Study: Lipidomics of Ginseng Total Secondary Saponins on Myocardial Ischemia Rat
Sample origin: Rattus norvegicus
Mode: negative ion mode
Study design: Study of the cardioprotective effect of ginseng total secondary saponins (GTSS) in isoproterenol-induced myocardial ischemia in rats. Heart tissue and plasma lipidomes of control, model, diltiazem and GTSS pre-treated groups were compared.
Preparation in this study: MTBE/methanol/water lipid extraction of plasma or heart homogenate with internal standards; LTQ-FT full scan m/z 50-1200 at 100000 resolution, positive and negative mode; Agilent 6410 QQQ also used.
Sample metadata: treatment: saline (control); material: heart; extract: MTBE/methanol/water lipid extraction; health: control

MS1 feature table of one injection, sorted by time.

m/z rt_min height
548.286 9.19 4.6e3
684.270 9.20 3.6e3
437.267 9.22 6.7e3
1052.597 9.22 5.9e3
480.353 9.22 2.4e3
568.609 9.22 1.6e3
564.270 9.24 4.8e3
805.558 9.24 4.6e3
565.286 9.24 3.5e3
932.632 9.24 2.0e3
480.184 9.24 1.6e3
1129.786 9.25 1.4e4
1022.567 9.25 1.0e4
1019.629 9.25 6.5e3
966.659 9.25 5.6e3
1029.688 9.25 4.0e3
451.189 9.25 1.7e3
987.637 9.27 6.1e3
480.365 9.27 1.8e3
521.276 9.29 4.0e3
742.499 9.29 3.7e3
519.254 9.29 2.6e3
480.267 9.29 1.7e3
482.317 9.30 5.8e3
535.244 9.30 5.7e3
970.555 9.30 2.3e3
495.289 9.32 7.1e3
911.556 9.32 5.9e3
975.592 9.32 5.1e3
1000.660 9.34 1.0e4
1061.529 9.34 4.3e3
941.527 9.34 3.2e3
462.777 9.34 2.7e3
536.260 9.35 7.3e3
1053.544 9.35 4.3e3
939.641 9.35 3.8e3
606.301 9.35 3.8e3
828.553 9.37 7.5e3
655.244 9.39 8.6e3
871.547 9.39 5.7e3
723.232 9.39 4.4e3
575.279 9.39 3.8e3
946.616 9.39 2.7e3
958.615 9.41 1.3e4
980.598 9.41 4.3e3
551.279 9.41 3.0e3
940.645 9.41 1.4e3
574.313 9.43 9.8e3
477.298 9.43 5.5e3
576.412 9.43 3.2e3
556.385 9.43 2.0e3
853.549 9.43 7.9e2
554.383 9.46 3.0e3
527.314 9.48 4.1e3
481.313 9.48 2.7e3
473.283 9.50 9.4e3
602.258 9.50 6.9e3
545.287 9.50 5.8e3
793.403 9.50 2.7e3
717.548 9.52 1.2e4
477.299 9.52 1.1e4
730.407 9.52 9.4e3
776.413 9.52 7.2e3
532.386 9.52 6.4e3
716.552 9.52 3.2e3
624.241 9.52 1.8e3
466.331 9.53 4.1e3
725.510 9.53 1.8e3
620.394 9.53 1.2e3
836.566 9.53 9.7e2
741.548 9.55 3.6e3
667.505 9.55 3.5e3
564.331 9.55 3.3e3
667.451 9.55 1.3e3
668.517 9.55 1.2e3
715.470 9.57 8.5e3
622.373 9.57 4.9e3
429.267 9.57 4.6e3
734.524 9.57 3.5e3
691.532 9.57 3.1e3
752.510 9.59 1.0e4
739.534 9.59 4.9e3
524.279 9.59 4.4e3
564.345 9.59 4.0e3
751.514 9.59 3.7e3
588.331 9.59 3.7e3
429.303 9.59 2.9e3
534.318 9.59 2.4e3
691.225 9.59 1.9e3
803.508 9.61 4.0e3
718.353 9.61 2.6e3
650.366 9.63 5.6e3
667.515 9.63 1.8e3
587.239 9.64 1.9e3
692.552 9.66 7.9e3
558.402 9.68 3.5e3
552.331 9.68 2.8e3
761.535 9.68 2.2e3
630.300 9.70 3.1e3
532.341 9.70 2.4e3
509.289 9.70 2.1e3
562.313 9.72 8.0e3
661.276 9.72 5.7e3
825.395 9.72 4.0e3
693.560 9.72 2.1e3
627.410 9.72 1.3e3
791.491 9.72 1.3e3
743.564 9.73 5.8e3
807.576 9.73 2.3e3
855.584 9.75 3.0e3
465.299 9.77 1.4e4
500.279 9.77 3.2e3
455.275 9.77 2.0e3
456.322 9.77 1.7e3
683.260 9.77 1.5e3
533.286 9.79 7.4e3
623.237 9.79 5.8e3
829.559 9.79 3.1e3
950.676 9.79 3.0e3
719.661 9.79 2.5e3
566.347 9.79 2.3e3
601.274 9.79 2.2e3
940.647 9.79 1.8e3
719.687 9.79 1.4e3
453.303 9.81 7.9e3
786.555 9.81 7.3e3
803.545 9.81 5.1e3
838.594 9.81 3.0e3
967.666 9.81 1.9e3
540.331 9.81 1.7e3
854.542 9.81 9.8e2
455.282 9.83 1.4e4
769.579 9.83 9.1e3
455.319 9.83 7.4e3
1075.859 9.83 5.5e3
855.539 9.83 5.5e3
720.536 9.83 4.2e3
454.286 9.83 3.4e3
454.322 9.83 2.0e3
791.566 9.84 5.1e3
863.567 9.86 3.1e3
862.572 9.86 2.9e3
584.417 9.86 2.7e3
725.510 9.86 2.4e3
713.445 9.92 1.9e3
728.392 9.94 7.5e3
610.373 9.97 4.2e3
712.441 9.97 4.1e3
740.472 10.01 2.3e3
712.397 10.03 1.3e4
681.297 10.04 6.1e3
664.381 10.06 5.0e3
624.389 10.06 3.4e3
508.341 10.14 9.8e3
576.329 10.15 4.6e3
622.410 10.17 2.8e3
566.347 10.17 2.6e3
479.315 10.19 5.5e3
547.303 10.19 3.3e3
774.398 10.21 5.3e3
533.293 10.23 3.4e3
602.345 10.23 1.7e3
534.357 10.25 6.7e3
904.575 10.25 2.0e3
814.464 10.25 2.0e3
465.305 10.26 1.2e4
560.418 10.30 2.3e3
775.393 10.32 1.2e4
826.391 10.32 9.4e3
748.374 10.32 6.4e3
797.414 10.32 2.6e3
792.409 10.32 2.2e3
790.429 10.34 8.4e3
540.272 10.34 3.5e3
730.408 10.37 1.3e4
793.404 10.37 8.3e3
815.425 10.37 4.6e3
774.433 10.41 1.2e4
791.490 10.41 4.4e3
455.312 10.41 2.4e3
627.409 10.41 2.1e3
728.428 10.43 9.3e3
939.642 10.43 7.3e3
966.662 10.43 6.2e3
861.663 10.43 5.9e3
600.390 10.43 2.6e3
808.572 10.45 1.5e4
457.334 10.45 1.3e4
1081.906 10.45 1.2e4
791.582 10.45 1.2e4
721.579 10.45 1.1e4
727.630 10.45 8.3e3
719.563 10.45 6.2e3
859.570 10.45 5.1e3
454.322 10.45 3.8e3
839.622 10.45 3.6e3
531.345 10.45 3.6e3
500.278 10.45 3.0e3
529.300 10.45 2.9e3
867.599 10.46 8.5e3
